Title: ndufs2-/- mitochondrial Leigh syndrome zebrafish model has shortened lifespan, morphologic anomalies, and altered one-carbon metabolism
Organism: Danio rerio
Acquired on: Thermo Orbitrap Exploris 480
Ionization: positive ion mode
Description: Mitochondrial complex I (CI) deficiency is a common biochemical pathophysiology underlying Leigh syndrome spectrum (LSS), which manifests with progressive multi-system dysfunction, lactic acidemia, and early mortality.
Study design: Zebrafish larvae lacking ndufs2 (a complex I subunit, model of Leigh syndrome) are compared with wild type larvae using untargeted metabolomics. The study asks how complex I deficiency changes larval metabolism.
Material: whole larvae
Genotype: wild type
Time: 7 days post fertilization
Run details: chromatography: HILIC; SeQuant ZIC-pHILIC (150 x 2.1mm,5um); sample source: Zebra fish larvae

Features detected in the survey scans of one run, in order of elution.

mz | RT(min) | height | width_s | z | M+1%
180.895 | 10.30 | 1.1e5 | 11 | - | -
164.921 | 10.30 | 1.1e5 | 19 | - | -
485.979 | 10.33 | 3.7e5 | 7 | - | -
307.020 | 10.35 | 1.2e5 | 11 | - | -
169.050 | 10.35 | 1.1e5 | 11 | - | -
285.038 | 10.37 | 1.1e5 | 9 | - | -
302.064 | 10.37 | 1.1e5 | 11 | - | -
621.940 | 10.37 | 7.8e4 | 14 | - | -
664.863 | 10.37 | 7.5e4 | 14 | - | -
262.051 | 10.40 | 2.6e5 | 26 | - | -
158.013 | 10.40 | 1.7e5 | 24 | - | -
267.027 | 10.40 | 1.2e5 | 11 | - | -
345.088 | 10.40 | 1.2e5 | 82 | - | -
214.091 | 10.40 | 1.0e5 | 16 | - | -
566.897 | 10.40 | 9.1e4 | 17 | - | -
484.964 | 10.40 | 8.5e4 | 13 | - | -
560.889 | 10.40 | 7.5e4 | 14 | - | -
236.999 | 10.40 | 6.8e4 | 13 | - | -
522.933 | 10.42 | 7.6e5 | 14 | 1 | 11
528.941 | 10.42 | 5.6e5 | 14 | - | -
565.983 | 10.42 | 4.2e5 | 11 | 1 | 16
1049.723 | 10.42 | 1.6e5 | 10 | - | -
315.068 | 10.42 | 1.6e5 | 16 | - | -
1012.898 | 10.42 | 1.4e5 | 10 | - | -
166.052 | 10.42 | 1.2e5 | 20 | - | -
1013.943 | 10.42 | 9.5e4 | 10 | - | -
991.974 | 10.42 | 9.4e4 | 13 | - | -
131.118 | 10.42 | 8.6e4 | 23 | - | -
648.889 | 10.42 | 8.2e4 | 16 | - | -
295.103 | 10.42 | 7.8e4 | 29 | - | -
258.111 | 10.42 | 7.5e4 | 23 | - | -
546.939 | 10.42 | 6.4e4 | 10 | - | -
524.957 | 10.44 | 1.4e6 | 13 | 1 | 11
183.062 | 10.44 | 1.1e6 | 19 | 1 | 15
181.029 | 10.44 | 5.0e5 | 26 | 1 | 9
523.973 | 10.44 | 4.4e5 | 21 | 1 | 13
544.915 | 10.44 | 3.6e5 | 16 | - | -
968.947 | 10.44 | 3.4e5 | 9 | 1 | 21
990.916 | 10.44 | 3.2e5 | 9 | 1 | 39
140.002 | 10.44 | 3.0e5 | 23 | - | -
201.073 | 10.44 | 3.0e5 | 29 | - | -
604.923 | 10.44 | 2.7e5 | 13 | 1 | 18
199.039 | 10.44 | 2.7e5 | 23 | - | -
544.902 | 10.44 | 2.3e5 | 14 | - | -
563.950 | 10.44 | 2.0e5 | 13 | - | -
990.929 | 10.44 | 1.5e5 | 10 | - | -
626.905 | 10.44 | 1.3e5 | 14 | - | -
372.949 | 10.44 | 1.3e5 | 14 | - | -
167.049 | 10.44 | 1.3e5 | 26 | - | -
97.028 | 10.44 | 1.3e5 | 13 | - | -
698.973 | 10.44 | 1.2e5 | 9 | - | -
674.929 | 10.44 | 1.0e5 | 9 | - | -
566.926 | 10.44 | 9.8e4 | 13 | - | -
946.073 | 10.44 | 9.1e4 | 16 | - | -
569.955 | 10.44 | 8.7e4 | 17 | - | -
160.046 | 10.44 | 8.6e4 | 24 | - | -
1032.353 | 10.44 | 7.3e4 | 14 | - | -
854.125 | 10.44 | 7.1e4 | 13 | - | -
259.022 | 10.44 | 7.1e4 | 6 | - | -
1012.913 | 10.44 | 6.6e4 | 9 | - | -
150.113 | 10.47 | 9.6e5 | 149 | - | -
528.928 | 10.47 | 5.8e5 | 14 | 1 | 13
207.156 | 10.47 | 1.6e5 | 9 | - | -
124.087 | 10.47 | 1.5e5 | 162 | - | -
381.151 | 10.47 | 1.1e5 | 19 | - | -
887.919 | 10.47 | 1.1e5 | 30 | - | -
544.944 | 10.47 | 9.4e4 | 14 | - | -
1153.893 | 10.47 | 7.8e4 | 24 | - | -
212.954 | 10.47 | 6.8e4 | 9 | - | -
100.076 | 10.49 | 4.6e5 | 20 | - | -
248.077 | 10.49 | 1.6e5 | 10 | - | -
550.923 | 10.49 | 9.7e4 | 13 | - | -
114.092 | 10.49 | 7.0e4 | 205 | - | -
484.995 | 10.52 | 2.3e5 | 4 | - | -
1154.294 | 10.52 | 1.2e5 | 19 | - | -
1134.386 | 10.52 | 1.0e5 | 16 | - | -
117.102 | 10.54 | 6.9e5 | 20 | 1 | 9
306.076 | 10.56 | 7.1e5 | 10 | - | -
967.963 | 10.56 | 9.3e4 | 11 | - | -
328.058 | 10.56 | 8.8e4 | 9 | - | -
946.157 | 10.56 | 8.8e4 | 13 | - | -
989.932 | 10.56 | 8.7e4 | 9 | - | -
214.091 | 10.59 | 9.9e4 | 9 | - | -
315.081 | 10.61 | 1.1e6 | 16 | 1 | 12
527.944 | 10.61 | 3.8e5 | 14 | - | -
521.949 | 10.61 | 2.7e5 | 16 | - | -
403.133 | 10.61 | 2.4e5 | 23 | 1 | 19
153.041 | 10.61 | 2.0e5 | 11 | - | -
1154.494 | 10.61 | 1.1e5 | 21 | - | -
603.939 | 10.61 | 1.1e5 | 14 | - | -
331.055 | 10.61 | 1.1e5 | 14 | - | -
424.988 | 10.61 | 8.4e4 | 13 | - | -
1048.994 | 10.61 | 7.5e4 | 13 | - | -
549.926 | 10.61 | 7.2e4 | 16 | - | -
505.975 | 10.63 | 9.6e5 | 14 | 1 | 10
104.071 | 10.63 | 8.8e5 | 24 | 1 | 6
746.100 | 10.63 | 8.7e5 | 14 | 1 | 20
546.989 | 10.63 | 3.3e5 | 13 | 1 | 12
387.032 | 10.63 | 3.1e5 | 11 | - | -
527.957 | 10.63 | 2.8e5 | 14 | - | -
564.999 | 10.63 | 2.5e5 | 13 | 1 | 17
1073.193 | 10.63 | 2.0e5 | 17 | - | -
543.931 | 10.63 | 1.8e5 | 17 | - | -
888.151 | 10.63 | 1.5e5 | 14 | - | -
403.006 | 10.63 | 1.2e5 | 11 | - | -
97.029 | 10.63 | 1.2e5 | 11 | - | -
409.014 | 10.63 | 1.1e5 | 11 | - | -
848.036 | 10.63 | 9.6e4 | 7 | - | -
406.147 | 10.63 | 9.1e4 | 10 | - | -
543.960 | 10.63 | 8.4e4 | 13 | - | -
112.051 | 10.63 | 7.5e4 | 72 | - | -
966.978 | 10.63 | 7.3e4 | 10 | - | -
549.939 | 10.63 | 7.1e4 | 16 | - | -
988.947 | 10.63 | 6.5e4 | 6 | 1 | 68
768.082 | 10.66 | 1.1e5 | 17 | 1 | 36
150.113 | 10.68 | 9.6e5 | 32 | - | -
164.128 | 10.68 | 7.2e5 | 24 | - | -
268.133 | 10.68 | 4.5e5 | 36 | - | -
543.918 | 10.68 | 1.1e5 | 14 | - | -
367.095 | 10.71 | 4.2e5 | 69 | - | -
175.144 | 10.71 | 3.2e5 | 16 | - | -
584.358 | 10.71 | 1.8e5 | 312 | - | -
1153.994 | 10.71 | 9.6e4 | 10 | - | -
1074.197 | 10.71 | 7.0e4 | 14 | - | -
158.922 | 10.75 | 1.2e5 | 33 | - | -
961.662 | 10.75 | 6.9e4 | 16 | - | -
330.074 | 10.78 | 7.5e4 | 20 | - | -
156.077 | 10.80 | 1.5e6 | 29 | 1 | 7
142.948 | 10.83 | 1.4e5 | 105 | - | -
192.124 | 10.85 | 2.8e5 | 27 | - | -
341.004 | 10.85 | 6.7e4 | 23 | - | -
384.968 | 10.87 | 1.1e5 | 13 | - | -
400.942 | 10.87 | 1.0e5 | 12 | - | -
136.062 | 10.90 | 6.3e5 | 11 | - | -
146.166 | 10.90 | 1.1e5 | 14 | - | -
220.926 | 10.90 | 8.5e4 | 20 | - | -
161.129 | 10.92 | 7.1e5 | 14 | 1 | 10
888.305 | 10.92 | 9.8e4 | 37 | - | -
126.092 | 10.92 | 9.0e4 | 14 | - | -
888.150 | 10.95 | 1.3e5 | 14 | - | -
204.148 | 10.95 | 1.1e5 | 17 | - | -
169.134 | 10.95 | 9.5e4 | 286 | - | -
143.118 | 10.95 | 9.2e4 | 19 | - | -
172.108 | 10.97 | 7.7e4 | 16 | - | -
315.081 | 11.04 | 6.6e5 | 13 | 1 | 10
403.133 | 11.04 | 1.9e5 | 27 | - | -
605.919 | 11.04 | 1.6e5 | 20 | - | -
665.927 | 11.04 | 1.4e5 | 19 | - | -
601.935 | 11.04 | 1.4e5 | 17 | - | -
887.996 | 11.04 | 1.1e5 | 16 | - | -
331.055 | 11.04 | 7.0e4 | 14 | - | -
214.091 | 11.04 | 6.5e4 | 40 | - | -
545.968 | 11.07 | 1.4e6 | 16 | 1 | 15
585.961 | 11.07 | 4.6e5 | 16 | 1 | 13
293.099 | 11.07 | 3.7e5 | 11 | - | -
567.950 | 11.07 | 3.2e5 | 14 | 1 | 16
583.937 | 11.07 | 3.2e5 | 17 | - | -
1068.959 | 11.07 | 2.5e5 | 11 | 1 | 28
262.051 | 11.07 | 1.4e5 | 11 | - | -
431.937 | 11.07 | 1.2e5 | 13 | - | -
1090.943 | 11.07 | 1.2e5 | 11 | - | -
583.966 | 11.07 | 1.2e5 | 16 | - | -
562.995 | 11.07 | 1.1e5 | 14 | - | -
1068.974 | 11.07 | 8.2e4 | 11 | - | -
945.906 | 11.07 | 7.3e4 | 20 | - | -
183.062 | 11.09 | 1.0e6 | 29 | - | -
605.006 | 11.09 | 9.0e5 | 13 | 1 | 16
586.995 | 11.09 | 8.8e5 | 13 | 1 | 16
561.955 | 11.09 | 5.7e5 | 17 | 1 | 10
567.963 | 11.09 | 4.5e5 | 20 | 1 | 12
524.996 | 11.09 | 2.9e5 | 11 | - | -
1046.991 | 11.09 | 2.7e5 | 11 | 1 | 25
643.945 | 11.09 | 2.7e5 | 16 | 1 | 20
152.057 | 11.09 | 2.6e5 | 14 | - | -
561.946 | 11.09 | 1.8e5 | 13 | - | -
638.016 | 11.09 | 1.1e5 | 16 | - | -
166.052 | 11.09 | 9.3e4 | 23 | - | -
581.006 | 11.09 | 8.7e4 | 13 | - | -
703.883 | 11.09 | 8.3e4 | 17 | - | -
266.160 | 11.11 | 1.3e5 | 24 | - | -
687.909 | 11.11 | 1.2e5 | 20 | - | -
607.943 | 11.11 | 9.3e4 | 17 | - | -
583.924 | 11.11 | 9.3e4 | 16 | - | -
524.009 | 11.14 | 1.4e5 | 14 | - | -
589.945 | 11.14 | 1.2e5 | 19 | - | -
627.930 | 11.14 | 7.0e4 | 21 | - | -
227.655 | 11.16 | 2.6e5 | 23 | 2 | 20
605.948 | 11.16 | 1.1e5 | 20 | - | -
623.917 | 11.16 | 7.7e4 | 19 | - | -
464.082 | 11.21 | 1.5e5 | 11 | - | -
214.648 | 11.21 | 9.1e4 | 21 | - | -
499.081 | 11.26 | 6.6e4 | 7 | - | -
171.150 | 11.28 | 1.4e6 | 92 | - | -
298.188 | 11.28 | 1.5e5 | 19 | - | -
276.192 | 11.28 | 8.6e4 | 19 | - | -
322.994 | 11.28 | 6.9e4 | 29 | - | -
357.256 | 11.30 | 1.6e5 | 24 | - | -
440.288 | 11.30 | 1.4e5 | 23 | - | -
220.648 | 11.33 | 1.0e6 | 23 | 2 | 24
136.062 | 11.33 | 5.6e5 | 14 | - | -
357.243 | 11.33 | 1.7e5 | 13 | - | -
426.992 | 11.33 | 1.5e5 | 11 | - | -
581.043 | 11.33 | 9.1e4 | 14 | - | -
97.029 | 11.33 | 6.7e4 | 9 | - | -
598.069 | 11.35 | 1.1e6 | 13 | 1 | 16
603.025 | 11.35 | 8.9e5 | 13 | 1 | 16
625.007 | 11.35 | 4.0e5 | 13 | 1 | 19
618.998 | 11.35 | 3.2e5 | 13 | 1 | 22
640.980 | 11.35 | 2.8e5 | 13 | 1 | 19
662.962 | 11.35 | 1.5e5 | 13 | - | -
357.244 | 11.35 | 1.4e5 | 22 | - | -
646.989 | 11.35 | 1.3e5 | 13 | - | -
185.129 | 11.38 | 3.5e5 | 17 | - | -
176.140 | 11.38 | 3.0e5 | 76 | - | -
434.986 | 11.38 | 2.9e5 | 13 | - | -
422.037 | 11.38 | 1.8e5 | 13 | - | -
357.259 | 11.38 | 1.2e5 | 11 | - | -
1049.632 | 11.38 | 8.6e4 | 22 | - | -
194.139 | 11.42 | 2.3e5 | 20 | - | -
99.055 | 11.42 | 1.3e5 | 292 | - | -
1031.989 | 11.42 | 7.0e4 | 20 | - | -
341.004 | 11.45 | 8.5e5 | 12 | 1 | 7
358.248 | 11.45 | 4.2e5 | 16 | 1 | 34
296.044 | 11.45 | 2.0e5 | 12 | - | -
362.986 | 11.45 | 1.4e5 | 12 | - | -
358.031 | 11.45 | 1.1e5 | 13 | - | -
179.627 | 11.45 | 8.0e4 | 17 | - | -
400.942 | 11.45 | 7.5e4 | 12 | - | -
116.107 | 11.45 | 6.7e4 | 73 | - | -
185.631 | 11.45 | 6.5e4 | 22 | - | -
1049.267 | 11.47 | 1.1e5 | 14 | - | -
384.968 | 11.47 | 7.9e4 | 13 | - | -
1049.176 | 11.54 | 1.0e5 | 30 | - | -
133.097 | 11.71 | 9.0e5 | 20 | 1 | 6
247.167 | 11.71 | 9.9e4 | 13 | - | -
115.087 | 11.73 | 1.8e5 | 23 | - | -
1031.533 | 11.76 | 6.6e4 | 20 | - | -
164.930 | 11.78 | 1.3e5 | 63 | - | -
887.919 | 11.78 | 1.1e5 | 14 | - | -
1031.624 | 11.83 | 9.5e4 | 10 | - | -
160.902 | 11.86 | 2.4e5 | 63 | - | -
180.904 | 11.86 | 1.4e5 | 62 | - | -
199.132 | 11.86 | 7.0e4 | 19 | - | -
1154.394 | 11.93 | 7.9e4 | 13 | - | -
104.992 | 11.93 | 7.1e4 | 72 | - | -
347.143 | 12.02 | 9.5e4 | 19 | - | -
144.928 | 12.05 | 3.3e5 | 63 | - | -
128.954 | 12.05 | 1.9e5 | 59 | - | -
888.151 | 12.05 | 6.9e4 | 9 | - | -
325.161 | 12.07 | 3.9e5 | 23 | 1 | 17
146.165 | 12.07 | 3.8e5 | 46 | - | -
452.882 | 12.07 | 7.5e4 | 48 | - | -
468.856 | 12.07 | 6.4e4 | 43 | - | -
247.166 | 12.10 | 5.5e5 | 33 | - | -
189.135 | 12.10 | 1.3e5 | 22 | - | -
374.904 | 12.12 | 9.0e4 | 50 | - | -
103.087 | 12.12 | 8.4e4 | 26 | - | -
179.036 | 12.12 | 6.4e4 | 29 | - | -
1031.533 | 12.17 | 1.1e5 | 9 | - | -
393.949 | 12.17 | 8.7e4 | 49 | - | -
1031.898 | 12.17 | 6.7e4 | 19 | - | -
390.878 | 12.19 | 8.6e4 | 40 | - | -
153.064 | 12.22 | 2.1e5 | 24 | - | -
606.872 | 12.22 | 1.1e5 | 167 | - | -
248.169 | 12.22 | 6.9e4 | 27 | - | -
562.345 | 12.24 | 9.8e4 | 251 | - | -
419.971 | 12.26 | 1.1e5 | 27 | - | -
1134.886 | 12.26 | 9.6e4 | 31 | - | -
425.980 | 12.26 | 9.0e4 | 6 | - | -
161.129 | 12.29 | 9.4e5 | 11 | 1 | 9
144.102 | 12.29 | 1.5e5 | 16 | - | -
84.044 | 12.29 | 1.5e5 | 11 | - | -
888.303 | 12.29 | 9.8e4 | 7 | - | -
252.145 | 12.29 | 6.8e4 | 60 | - | -
258.061 | 12.31 | 1.1e6 | 4 | - | -
104.071 | 12.31 | 1.1e6 | 41 | 1 | 6
260.197 | 12.31 | 4.0e5 | 9 | - | -
130.050 | 12.31 | 3.2e5 | 7 | - | -
344.052 | 12.31 | 2.6e5 | 13 | - | -
1049.358 | 12.31 | 1.5e5 | 19 | - | -
571.121 | 12.31 | 1.5e5 | 14 | - | -
194.103 | 12.31 | 1.3e5 | 23 | - | -
322.085 | 12.31 | 1.3e5 | 13 | - | -
672.410 | 12.31 | 1.1e5 | 50 | 2 | 62
1049.449 | 12.31 | 9.7e4 | 21 | - | -
350.206 | 12.31 | 9.5e4 | 11 | - | -
124.059 | 12.31 | 8.4e4 | 49 | - | -
200.059 | 12.31 | 7.4e4 | 6 | - | -
297.218 | 12.31 | 7.2e4 | 42 | - | -
120.102 | 12.34 | 4.8e5 | 167 | - | -
118.123 | 12.34 | 2.8e5 | 343 | - | -
961.911 | 12.34 | 1.9e5 | 14 | 3 | 89
125.071 | 12.34 | 1.6e5 | 339 | - | -
741.041 | 12.34 | 1.3e5 | 17 | - | -
1048.992 | 12.34 | 1.3e5 | 13 | - | -
250.025 | 12.34 | 1.2e5 | 29 | - | -
155.082 | 12.34 | 1.1e5 | 296 | - | -
180.087 | 12.34 | 9.7e4 | 17 | - | -
125.108 | 12.34 | 7.0e4 | 78 | - | -
89.071 | 12.36 | 1.1e6 | 220 | - | -
383.130 | 12.36 | 6.7e5 | 10 | - | -
660.174 | 12.36 | 5.5e5 | 11 | 1 | 18
195.123 | 12.36 | 3.4e5 | 155 | - | -
443.152 | 12.36 | 2.8e5 | 11 | - | -
323.075 | 12.36 | 2.3e5 | 13 | - | -
719.059 | 12.36 | 1.4e5 | 16 | - | -
207.160 | 12.36 | 1.3e5 | 323 | - | -
988.175 | 12.36 | 1.3e5 | 9 | - | -
211.137 | 12.36 | 1.1e5 | 31 | - | -
124.039 | 12.36 | 8.2e4 | 26 | - | -
200.103 | 12.36 | 7.6e4 | 23 | - | -
139.050 | 12.36 | 6.9e4 | 17 | - | -
286.056 | 12.38 | 1.5e6 | 9 | 1 | 14
681.103 | 12.38 | 1.2e6 | 11 | 1 | 26
703.085 | 12.38 | 9.9e5 | 16 | 1 | 26
667.105 | 12.38 | 8.5e5 | 13 | 1 | 25
240.051 | 12.38 | 6.0e5 | 13 | 1 | 10
131.082 | 12.38 | 4.5e5 | 271 | - | -
689.087 | 12.38 | 4.3e5 | 14 | 1 | 26
308.092 | 12.38 | 4.0e5 | 17 | - | -
380.131 | 12.38 | 3.5e5 | 10 | - | -
222.040 | 12.38 | 3.1e5 | 13 | - | -
166.050 | 12.38 | 3.0e5 | 13 | - | -
1008.182 | 12.38 | 2.9e5 | 13 | 1 | 39
1010.158 | 12.38 | 2.8e5 | 10 | 1 | 32
156.029 | 12.38 | 2.6e5 | 11 | - | -
422.037 | 12.38 | 2.6e5 | 13 | - | -
628.384 | 12.38 | 2.4e5 | 128 | 2 | 51
986.200 | 12.38 | 2.1e5 | 10 | - | -
226.181 | 12.38 | 2.0e5 | 29 | - | -
705.061 | 12.38 | 1.9e5 | 16 | 1 | 32
1049.539 | 12.38 | 1.7e5 | 14 | - | -
345.057 | 12.38 | 1.6e5 | 13 | - | -
111.092 | 12.38 | 1.6e5 | 175 | - | -
1032.140 | 12.38 | 1.6e5 | 11 | - | -
1024.157 | 12.38 | 1.5e5 | 13 | - | -
353.120 | 12.38 | 1.4e5 | 14 | - | -
962.329 | 12.38 | 1.3e5 | 11 | - | -
263.088 | 12.38 | 1.1e5 | 16 | - | -
425.141 | 12.38 | 1.1e5 | 9 | - | -
226.035 | 12.38 | 1.1e5 | 9 | - | -
673.115 | 12.38 | 9.7e4 | 10 | - | -
651.133 | 12.38 | 9.4e4 | 11 | - | -
1052.146 | 12.38 | 8.3e4 | 16 | - | -
144.066 | 12.38 | 8.2e4 | 261 | - | -
80.520 | 12.38 | 8.1e4 | 9 | - | -
403.084 | 12.38 | 7.9e4 | 17 | - | -
367.135 | 12.38 | 7.7e4 | 10 | - | -
1049.084 | 12.38 | 7.5e4 | 23 | - | -
1031.714 | 12.38 | 7.5e4 | 11 | - | -
138.019 | 12.38 | 7.3e4 | 9 | - | -
259.129 | 12.38 | 7.0e4 | 26 | - | -
215.017 | 12.38 | 6.7e4 | 9 | - | -
293.098 | 12.41 | 9.1e5 | 9 | 1 | 11
184.074 | 12.41 | 7.4e5 | 17 | - | -
210.080 | 12.41 | 7.1e5 | 19 | 1 | 8
176.035 | 12.41 | 3.6e5 | 13 | - | -
725.067 | 12.41 | 3.1e5 | 19 | - | -
709.093 | 12.41 | 2.8e5 | 20 | 1 | 29
84.044 | 12.41 | 2.5e5 | 13 | - | -
711.069 | 12.41 | 2.4e5 | 17 | 1 | 28
190.108 | 12.41 | 2.1e5 | 295 | - | -
1046.139 | 12.41 | 1.8e5 | 14 | 1 | 45
345.088 | 12.41 | 1.8e5 | 21 | - | -
650.396 | 12.41 | 1.7e5 | 7 | 2 | 73
174.040 | 12.41 | 1.7e5 | 11 | - | -
1049.631 | 12.41 | 1.6e5 | 16 | - | -
553.132 | 12.41 | 1.5e5 | 14 | - | -
152.034 | 12.41 | 1.5e5 | 13 | - | -
248.036 | 12.41 | 1.5e5 | 23 | - | -
232.062 | 12.41 | 1.4e5 | 17 | - | -
438.011 | 12.41 | 1.3e5 | 14 | - | -
1049.266 | 12.41 | 1.2e5 | 16 | - | -
385.074 | 12.41 | 1.2e5 | 16 | - | -
556.151 | 12.41 | 1.2e5 | 14 | - | -
102.055 | 12.41 | 1.2e5 | 44 | - | -
743.107 | 12.41 | 1.2e5 | 13 | - | -
383.019 | 12.41 | 1.2e5 | 23 | - | -
1068.120 | 12.41 | 1.1e5 | 14 | - | -
226.776 | 12.41 | 9.4e4 | 16 | - | -
1008.167 | 12.41 | 9.0e4 | 9 | - | -
173.092 | 12.41 | 8.7e4 | 30 | - | -
188.092 | 12.41 | 8.4e4 | 180 | - | -
652.115 | 12.41 | 8.3e4 | 14 | - | -
361.031 | 12.41 | 7.5e4 | 11 | - | -
388.255 | 12.41 | 7.1e4 | 292 | - | -
143.082 | 12.41 | 7.0e4 | 290 | - | -
492.183 | 12.41 | 6.9e4 | 6 | - | -
401.051 | 12.41 | 6.6e4 | 9 | - | -
127.087 | 12.41 | 6.5e4 | 14 | - | -
171.113 | 12.43 | 5.4e5 | 63 | 1 | 11
147.077 | 12.43 | 4.4e5 | 20 | 1 | 11
403.133 | 12.43 | 3.9e5 | 17 | - | -
322.071 | 12.43 | 3.0e5 | 13 | - | -
406.057 | 12.43 | 2.6e5 | 17 | 1 | 18
727.043 | 12.43 | 2.4e5 | 17 | 1 | 21
1030.164 | 12.43 | 2.3e5 | 16 | 1 | 41
397.989 | 12.43 | 2.1e5 | 21 | - | -
268.046 | 12.43 | 1.7e5 | 14 | - | -
387.062 | 12.43 | 8.4e4 | 19 | - | -
